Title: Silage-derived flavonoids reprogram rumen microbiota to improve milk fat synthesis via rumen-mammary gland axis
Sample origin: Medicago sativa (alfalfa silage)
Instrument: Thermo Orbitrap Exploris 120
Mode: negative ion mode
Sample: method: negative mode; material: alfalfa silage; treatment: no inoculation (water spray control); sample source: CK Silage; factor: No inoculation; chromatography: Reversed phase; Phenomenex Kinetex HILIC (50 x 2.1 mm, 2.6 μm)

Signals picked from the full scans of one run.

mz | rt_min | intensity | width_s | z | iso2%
345.143 | 3.04 | 9.6e5 | 6 | - | -
255.122 | 3.05 | 3.8e6 | 3 | - | -
266.102 | 3.05 | 3.8e6 | 4 | - | -
135.008 | 3.05 | 3.1e6 | 7 | - | -
253.106 | 3.05 | 2.6e6 | 6 | - | -
255.040 | 3.05 | 2.5e6 | 6 | - | -
394.107 | 3.05 | 2.3e6 | 3 | 2 | -
307.045 | 3.05 | 2.1e6 | 7 | - | -
251.055 | 3.05 | 1.4e6 | 4 | - | -
303.088 | 3.05 | 1.3e6 | 4 | - | -
211.050 | 3.05 | 1.2e6 | 7 | - | -
258.133 | 3.05 | 1.1e6 | 4 | - | -
557.184 | 3.05 | 1.1e6 | 2 | - | -
314.065 | 3.05 | 9.7e5 | 3 | - | -
433.169 | 3.05 | 7.0e6 | 4 | 1 | -
419.133 | 3.05 | 6.2e6 | 3 | 1 | -
843.159 | 3.05 | 2.9e6 | 6 | 1 | -
87.692 | 3.05 | 2.7e6 | 4 | - | -
391.174 | 3.05 | 1.1e6 | 2 | - | -
494.086 | 3.06 | 6.9e6 | 5 | 2 | -
261.169 | 3.06 | 5.1e6 | 5 | 1 | -
591.123 | 3.06 | 1.9e6 | 2 | - | -
603.076 | 3.06 | 1.6e6 | 2 | - | -
508.152 | 3.06 | 1.1e6 | 4 | - | -
455.060 | 3.06 | 1.0e6 | 3 | - | -
483.152 | 3.06 | 9.9e5 | 4 | - | -
359.078 | 3.06 | 5.5e6 | 4 | 1 | -
507.149 | 3.06 | 5.1e6 | 5 | 2 | -
373.139 | 3.06 | 3.8e6 | 3 | 1 | -
273.039 | 3.06 | 3.2e6 | 3 | - | -
257.055 | 3.06 | 2.4e6 | 4 | - | -
467.157 | 3.06 | 2.3e6 | 5 | - | -
479.100 | 3.06 | 2.2e6 | 4 | 2 | -
1015.304 | 3.06 | 1.8e6 | 7 | 1 | -
311.076 | 3.06 | 1.4e6 | 4 | - | -
541.169 | 3.06 | 1.3e6 | 3 | - | -
509.593 | 3.06 | 1.2e6 | 5 | - | -
343.092 | 3.06 | 1.2e6 | 3 | - | -
491.116 | 3.06 | 1.1e6 | 3 | - | -
515.117 | 3.07 | 5.1e6 | 8 | - | -
